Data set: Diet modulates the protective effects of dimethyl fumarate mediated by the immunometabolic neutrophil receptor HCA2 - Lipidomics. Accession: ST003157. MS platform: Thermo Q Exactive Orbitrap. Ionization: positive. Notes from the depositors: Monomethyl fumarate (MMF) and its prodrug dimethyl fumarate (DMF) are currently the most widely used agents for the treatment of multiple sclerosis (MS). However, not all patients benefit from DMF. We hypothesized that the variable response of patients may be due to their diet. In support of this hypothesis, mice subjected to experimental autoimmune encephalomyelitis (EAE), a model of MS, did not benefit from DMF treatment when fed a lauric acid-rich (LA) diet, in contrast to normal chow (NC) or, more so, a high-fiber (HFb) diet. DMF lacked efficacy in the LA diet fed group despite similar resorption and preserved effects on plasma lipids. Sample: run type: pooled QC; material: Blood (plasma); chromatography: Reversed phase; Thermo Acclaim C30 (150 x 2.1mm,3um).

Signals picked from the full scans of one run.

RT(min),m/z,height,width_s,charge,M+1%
21.72,1279.197,5.3e6,12,1,50
21.72,654.619,4.2e6,12,-,-
21.72,607.566,3.4e6,12,1,45
21.72,913.810,2.1e6,9,-,-
21.72,1010.908,2.0e6,14,-,-
21.72,901.805,1.9e6,20,-,-
21.72,1920.732,1.8e6,17,-,-
21.72,706.649,1.7e6,12,-,-
21.72,659.598,1.3e6,17,1,58
21.72,1008.897,1.3e6,20,-,-
21.72,966.886,8.1e5,23,-,-
21.77,885.789,4.2e6,9,-,-
21.77,989.850,3.0e6,12,-,-
21.77,940.869,2.4e6,17,-,-
21.77,696.655,1.8e6,17,-,-
21.77,879.742,9.4e5,12,-,-
21.77,635.598,9.4e5,23,-,-
21.82,920.863,6.7e6,14,1,62
21.82,1286.246,6.4e6,8,-,-
21.82,1337.267,4.9e6,14,-,-
21.82,1350.277,3.5e6,8,-,-
21.82,383.332,5.4e5,68,-,-
21.86,1346.248,6.7e6,20,1,50
21.86,946.879,5.4e6,17,1,59
21.86,972.895,4.0e6,17,1,65
21.86,894.848,3.0e6,17,1,59
21.86,651.607,2.9e6,20,1,64
21.86,942.884,2.6e6,22,-,-
21.86,1968.818,2.1e6,11,-,-
21.86,832.813,1.6e6,11,-,-
21.86,745.762,3.9e5,25,-,-
21.91,565.555,9.2e6,14,1,44
21.91,737.695,4.2e6,14,1,46
21.91,869.793,2.6e6,14,1,66
21.91,998.912,1.4e6,16,1,68
21.91,299.273,1.2e6,11,-,-
21.91,1942.805,1.1e6,20,-,-
21.91,386.377,1.0e6,11,-,-
21.91,780.780,9.1e5,11,-,-
21.91,873.827,8.5e5,11,-,-
21.91,899.796,6.2e5,17,-,-
21.91,717.730,5.3e5,22,-,-
21.96,593.586,9.2e6,11,1,47
21.96,1299.256,9.1e6,11,-,-
21.96,838.822,6.1e6,11,-,-
21.96,993.937,5.5e6,8,-,-
21.96,617.586,4.9e6,11,1,46
21.96,1963.864,4.6e6,11,-,-
21.96,895.809,3.7e6,14,1,60
21.96,1965.880,2.8e6,14,-,-
21.96,746.681,2.8e6,11,-,-
21.96,1342.299,2.5e6,14,-,-
21.96,921.824,1.7e6,16,-,-
21.96,995.946,1.6e6,8,-,-
21.96,844.781,1.1e6,11,-,-
21.96,968.847,9.4e5,11,-,-
21.96,521.511,3.8e5,22,-,-
22.00,1929.796,8.2e6,16,1,140
22.00,383.367,8.2e6,14,1,35
22.00,647.573,6.1e6,11,1,48
22.00,683.653,2.2e6,8,-,-
22.00,939.831,2.1e6,29,-,-
22.00,1338.204,1.9e6,11,1,101
22.00,846.827,9.2e5,11,-,-
22.00,1157.044,9.1e5,11,-,-
22.00,1915.787,7.9e5,8,1,82
22.00,751.636,7.1e5,11,-,-
22.00,1038.941,4.9e5,14,-,-
22.04,1281.221,8.2e6,14,1,102
22.04,1312.191,4.6e6,14,1,104
22.04,1911.761,3.9e6,9,-,-
22.04,1936.768,3.7e6,9,1,148
22.04,965.851,3.1e6,14,1,52
22.04,991.867,2.8e6,11,1,54
22.04,1012.928,2.4e6,17,1,70
22.04,1315.284,2.3e6,14,-,-
22.04,1964.788,2.0e6,9,-,-
22.04,687.604,1.6e6,11,1,58
22.04,968.900,1.3e6,20,-,-
22.04,656.634,1.2e6,11,1,44
22.04,904.871,1.0e6,14,-,-
22.04,914.823,8.2e5,11,-,-
22.04,714.619,6.5e5,14,1,73
22.04,1323.178,4.5e5,14,-,-
22.09,1286.177,3.6e6,11,1,91
22.09,645.619,2.9e6,14,1,50
22.09,834.829,1.9e6,9,1,62
22.09,1195.128,1.8e6,9,1,102
22.09,860.845,1.6e6,12,1,60
22.09,886.862,9.2e5,9,-,-
22.09,1353.227,7.4e5,16,-,-
22.09,697.670,4.2e5,19,-,-
22.09,719.575,4.1e5,12,-,-
22.15,918.888,7.7e6,16,1,66
22.15,944.903,6.1e6,14,1,70
22.15,948.897,4.6e6,14,1,68
22.15,974.913,4.0e6,14,1,67
22.15,922.881,3.6e6,14,1,60
22.15,1000.928,2.3e6,12,1,72
22.15,970.918,2.1e6,14,-,-
22.15,953.852,1.0e6,12,1,74
22.15,808.814,9.9e5,9,-,-
22.15,979.868,8.3e5,11,1,70
22.15,927.836,7.7e5,11,-,-
22.15,865.801,7.5e5,12,-,-
22.15,975.873,6.1e5,14,1,65
22.15,927.878,5.7e5,11,-,-
22.15,1005.884,5.3e5,9,-,-
22.15,908.780,3.5e5,22,-,-
22.15,879.745,3.5e5,28,-,-
22.15,563.578,3.1e5,24,-,-
22.19,897.827,8.4e6,11,1,60
22.19,923.843,5.6e6,16,1,63
22.19,866.857,5.1e6,10,1,64
22.19,949.858,2.9e6,14,1,67
22.19,848.845,4.9e5,13,-,-
22.19,579.537,3.7e5,13,-,-
22.19,552.508,3.2e5,10,-,-
22.19,1346.175,2.8e5,11,-,-
22.19,944.849,2.7e5,17,-,-
22.19,823.516,2.6e5,69,-,-
22.19,1160.065,1.7e5,10,-,-
22.24,871.812,5.3e6,10,1,58
22.24,695.576,3.7e6,25,1,53
22.24,621.619,3.3e6,17,1,43
22.24,701.623,1.0e6,13,1,49
22.24,874.859,4.2e5,13,-,-
22.24,853.802,3.5e5,13,-,-
22.24,1369.256,2.3e5,13,-,-
22.28,962.914,8.7e6,13,1,70
22.28,988.930,7.0e6,16,1,73
22.28,1014.945,2.9e6,13,1,74
22.28,967.869,2.6e6,11,1,62
22.28,993.885,2.1e6,13,1,62
22.28,1349.283,2.1e6,11,1,94
22.28,1354.239,2.0e6,11,1,106
22.28,941.855,1.3e6,13,1,69
22.28,1019.901,8.1e5,13,1,71
22.28,2006.849,7.2e5,13,1,118
22.28,1066.977,4.5e5,11,1,83
22.28,822.829,3.4e5,11,1,54
22.28,689.646,2.8e5,17,-,-
22.28,909.789,2.0e5,24,-,-
22.32,1980.837,6.8e6,11,1,141
22.32,1975.887,6.0e6,8,1,141
22.32,936.898,4.7e6,13,1,67
22.32,670.651,3.8e6,11,1,51
22.32,1306.245,3.4e6,8,1,107
22.32,675.607,2.3e6,11,1,50
22.32,1343.240,1.2e6,13,1,85
22.32,1348.193,9.9e5,16,1,98
22.32,1974.879,9.2e5,13,-,-
22.32,1979.822,8.9e5,13,-,-
22.32,906.888,8.2e5,11,1,65
22.32,1953.804,7.8e5,22,-,-
22.32,607.604,7.1e5,13,1,37
22.32,1948.862,6.5e5,13,-,-
22.32,1040.961,4.8e5,19,-,-
22.32,911.843,4.6e5,11,-,-
22.32,932.905,4.4e5,13,1,80
22.32,996.936,3.6e5,19,1,66
22.32,958.920,3.0e5,13,1,61
22.32,716.635,2.8e5,16,-,-
22.37,1263.193,4.4e6,8,1,101
22.37,1002.946,1.2e6,14,1,74
22.37,673.652,9.0e5,12,1,54
22.37,862.862,7.0e5,12,1,63
22.37,888.878,5.7e5,12,1,68
22.37,880.874,5.1e5,10,1,69
22.37,885.828,3.8e5,10,-,-
22.37,635.636,2.8e5,8,-,-
22.37,1054.978,2.2e5,12,1,80
22.37,893.834,2.2e5,14,1,85
22.37,1994.851,1.8e5,16,1,140
22.37,1092.993,1.8e5,10,-,-
22.41,946.921,3.0e6,14,1,66
22.41,647.637,2.7e6,12,1,48
22.41,976.930,1.9e6,12,1,62
22.41,951.876,1.8e6,16,1,70
22.41,950.915,1.7e6,14,1,62
22.41,972.936,1.4e6,16,1,70
22.41,1268.147,5.7e5,10,1,105
22.41,981.886,5.5e5,14,1,67
22.41,1028.962,5.0e5,12,1,74
22.41,955.870,4.6e5,12,1,66
22.41,1080.998,3.8e5,9,-,-
22.41,867.818,3.7e5,10,1,55
22.41,836.847,3.3e5,9,1,67
22.41,1007.902,3.1e5,14,1,68
22.45,920.906,4.4e6,11,1,67
22.45,925.861,3.8e6,11,1,64
22.45,977.891,7.2e5,14,1,72
22.45,675.667,4.2e5,11,1,44
22.45,903.880,3.8e5,8,1,65
22.45,841.801,2.0e5,11,-,-
22.48,621.621,3.2e6,10,1,45
22.52,899.846,2.2e6,12,1,60
22.52,894.891,2.0e6,10,1,66
22.52,1016.965,1.7e6,14,1,71
22.52,1042.980,8.6e5,11,1,71
22.52,649.653,7.3e5,8,1,51
22.52,1068.996,5.3e5,15,1,67
22.55,990.949,2.8e6,9,1,70
22.55,995.905,1.1e6,9,1,68
22.55,1095.013,8.9e5,9,1,77
22.55,1021.920,5.7e5,13,1,75
22.55,1099.968,3.4e5,9,1,75
22.55,1047.935,2.9e5,11,1,66
22.58,965.937,9.4e5,11,1,33
22.58,969.889,5.0e5,11,1,69
22.61,939.879,2.7e5,10,1,64
22.61,934.923,2.6e5,12,1,75
22.64,1083.014,2.7e5,11,1,79
22.64,635.638,1.9e5,11,1,45
22.67,1331.260,1.3e6,8,1,105
22.67,1030.981,3.8e5,12,1,71
22.67,1336.213,3.5e5,11,1,102
22.67,1056.997,3.3e5,10,1,73
22.67,913.863,2.1e5,9,1,82
22.67,908.908,1.8e5,9,1,72
22.69,974.955,5.6e5,17,1,70
22.69,1004.965,5.1e5,10,1,72
22.69,1109.029,3.8e5,10,1,75
22.69,1121.028,1.7e5,13,1,82
22.69,1009.921,1.7e5,10,1,75
22.71,979.909,4.4e5,17,1,71
22.71,979.954,2.5e5,14,1,31
22.76,948.938,1.1e6,11,1,65
22.76,953.894,1.0e6,11,1,68
22.76,675.669,4.6e5,10,1,50
22.78,1097.028,1.0e6,10,1,78
22.78,316.189,4.6e5,877,1,19
22.78,1101.984,3.8e5,10,1,82
22.81,1044.997,1.0e6,12,1,83
22.81,1071.013,9.8e5,12,1,77
22.81,927.877,8.8e5,8,1,64
22.81,649.654,8.8e5,10,1,46
22.81,922.922,7.6e5,8,1,65
22.81,1049.952,4.2e5,12,1,77
22.81,1075.967,3.8e5,12,1,75
22.81,677.686,1.9e5,7,1,43
22.84,1018.981,1.1e6,10,1,73
22.84,1023.936,4.2e5,10,1,69
22.87,1123.044,8.4e5,10,1,79
22.87,875.794,6.4e5,7,-,-
22.87,992.965,6.0e5,10,1,69
22.87,872.775,4.8e5,7,1,57
22.87,1127.999,3.3e5,10,1,82
22.87,899.795,3.2e5,7,-,-
22.87,829.803,3.1e5,7,-,-
22.87,786.606,2.7e5,12,-,-
22.87,997.920,2.3e5,10,1,67
22.87,896.773,2.3e5,7,-,-
22.87,927.821,2.1e5,10,1,73
22.87,903.749,1.9e5,7,1,52
22.87,760.589,1.7e5,10,-,-
22.93,1059.013,3.0e5,13,1,75
22.96,1111.045,3.7e5,11,1,80
22.96,1085.029,3.3e5,12,1,80
22.96,1399.323,2.1e5,9,1,101
22.98,1032.997,2.2e5,11,1,69
23.08,976.970,3.0e5,10,1,67
23.08,981.924,2.8e5,10,1,73
23.10,1125.059,9.4e5,9,1,78
23.10,1073.028,8.9e5,10,1,77
23.10,1077.984,4.1e5,10,1,70
23.10,1130.014,3.9e5,9,1,80
23.12,1099.044,1.0e6,14,1,77
23.12,1103.999,3.9e5,14,1,81
23.12,677.686,2.3e5,11,1,47
23.15,1047.011,5.3e5,9,1,76
23.15,955.907,2.7e5,9,1,72
23.15,950.953,2.6e5,9,1,57
23.15,1051.967,2.1e5,11,1,77
23.18,696.580,6.1e5,7,1,31
23.18,872.775,3.7e5,7,1,58
23.18,896.771,2.4e5,8,1,55
23.18,1151.074,1.9e5,10,1,90
23.20,1020.996,4.0e5,10,1,70
23.20,1025.951,1.8e5,10,1,68
23.23,1113.059,1.9e5,14,1,94
23.26,1087.044,2.5e5,11,1,72
23.38,1127.076,5.3e5,12,1,84
23.38,1132.031,2.5e5,12,1,82
23.41,1101.060,7.2e5,10,1,81
23.41,1106.015,3.4e5,10,1,76
23.46,1153.091,2.1e5,10,1,82
23.48,1075.044,2.3e5,12,1,73
23.57,690.623,9.2e5,7,1,55
23.57,876.806,8.0e5,7,1,54
23.57,874.792,7.0e5,7,1,55
23.57,695.578,6.9e5,7,1,53
23.57,900.807,4.3e5,7,1,59
23.57,898.793,3.4e5,7,1,55
23.57,671.578,3.3e5,7,1,50
23.57,872.776,3.1e5,7,1,57
23.57,848.776,3.0e5,7,1,60
23.57,879.747,2.7e5,7,1,54
23.57,850.790,2.1e5,7,-,-
23.57,829.803,2.0e5,7,-,-
23.76,1155.107,1.7e5,12,1,78
23.79,1129.091,2.1e5,10,1,87
23.84,695.577,5.2e5,8,1,53
25.38,1501.423,2.3e5,11,1,124
25.91,1529.453,1.8e5,11,1,120
25.96,695.576,4.5e5,7,1,48
25.96,874.789,2.6e5,7,1,59
25.96,879.744,1.8e5,7,1,53
26.17,369.352,4.5e5,6,1,32
26.17,695.576,3.9e5,6,1,52
26.17,876.804,3.6e5,6,-,-
26.17,874.788,3.0e5,6,1,60
26.17,690.621,2.7e5,6,1,53
26.17,671.576,1.9e5,7,-,-
26.17,898.790,1.9e5,6,1,52
26.17,900.805,1.8e5,6,-,-
26.35,695.574,1.4e6,6,1,51
26.35,876.801,1.0e6,6,1,50
26.35,874.786,9.7e5,6,1,65
26.35,900.802,6.6e5,6,1,59
26.35,898.787,6.1e5,6,1,53
26.35,879.741,6.0e5,6,1,58
26.35,881.757,6.0e5,6,1,53
26.35,902.818,5.9e5,7,1,63
26.35,671.574,5.3e5,6,1,53
26.35,872.771,5.0e5,6,1,58
26.35,848.771,4.1e5,6,1,60
26.35,905.757,3.4e5,6,1,67
26.35,903.743,3.3e5,6,1,57
26.35,877.727,3.2e5,6,1,55
26.35,829.799,2.7e5,7,1,58
26.35,850.786,2.6e5,6,1,56
26.35,853.726,2.2e5,6,1,68
26.35,577.520,2.0e5,6,-,-
26.35,901.728,1.9e5,7,-,-
26.35,834.754,1.8e5,6,-,-
26.39,369.352,5.7e5,7,1,32
26.39,690.620,3.5e5,9,1,54
34.34,549.543,2.3e5,879,-,-
35.58,525.525,1.9e5,404,-,-
35.65,492.496,5.3e5,447,1,39
35.65,580.585,3.6e5,425,-,-
35.94,553.556,2.1e5,422,1,23
35.96,608.616,3.1e5,403,-,-
35.99,465.467,2.3e5,392,-,-
36.21,552.553,5.2e5,423,-,-
36.21,636.647,2.6e5,404,-,-
36.21,465.449,1.8e5,876,-,-
36.39,524.522,4.6e5,427,-,-
36.39,520.527,2.7e5,416,-,-
36.43,664.679,1.9e5,376,-,-
36.54,464.464,5.8e5,424,-,-
36.70,1070.831,3.6e5,10,1,27
36.70,510.506,2.0e5,162,1,40
36.75,634.874,1.0e6,9,1,9
36.75,566.887,9.7e5,9,1,10
36.75,702.862,9.1e5,9,1,10
36.75,716.877,9.1e5,9,1,11
36.75,920.839,9.0e5,10,1,14
36.75,852.852,8.7e5,10,1,15
36.75,430.912,8.5e5,9,1,7
36.75,988.827,8.4e5,7,1,19
36.75,256.299,8.2e5,10,1,19
36.75,498.900,8.1e5,9,1,7
36.75,1056.813,8.0e5,7,1,18
36.75,648.890,7.9e5,10,1,11
36.75,580.903,7.9e5,10,1,12
36.75,784.864,7.7e5,10,1,14
36.75,444.928,7.3e5,10,-,-
36.75,770.849,7.2e5,10,1,10
36.75,906.823,7.1e5,9,1,18
36.75,838.836,7.1e5,9,1,17
36.75,974.810,6.9e5,7,1,15
36.75,512.915,6.5e5,10,1,11
36.75,1124.801,6.4e5,9,-,-
36.75,1042.798,5.5e5,7,1,12
36.75,1192.788,5.1e5,7,1,22
36.75,1110.785,4.9e5,9,1,17
36.75,866.868,4.4e5,10,1,16
36.75,1002.843,4.3e5,10,-,-
36.75,934.856,4.3e5,10,1,20
36.75,1260.776,4.0e5,9,1,28
36.75,662.906,3.4e5,10,-,-
36.75,730.893,3.3e5,10,-,-
36.75,798.880,3.2e5,10,-,-
36.75,1138.818,3.2e5,9,1,29
36.75,1206.806,3.0e5,9,-,-
36.75,594.918,2.9e5,10,-,-
36.75,1328.764,2.7e5,9,1,56
36.75,1178.773,2.6e5,9,1,33
36.75,947.824,2.5e5,14,-,-
36.75,458.944,2.3e5,10,-,-
36.75,954.833,2.2e5,7,-,-
36.75,1274.794,2.2e5,9,1,35
36.75,526.931,2.2e5,9,-,-
36.75,1022.820,2.2e5,7,-,-
36.75,1396.750,2.0e5,10,-,-
36.75,981.819,2.0e5,10,-,-
36.75,1342.782,2.0e5,9,-,-
36.75,1246.759,1.9e5,9,-,-
36.75,886.845,1.9e5,7,-,-
36.75,509.883,1.8e5,12,-,-
36.75,913.830,1.8e5,7,-,-
36.75,1314.748,1.7e5,9,-,-
36.80,331.044,4.7e5,7,-,-
36.80,353.026,2.2e5,6,-,-
36.80,411.093,2.2e5,11,1,28
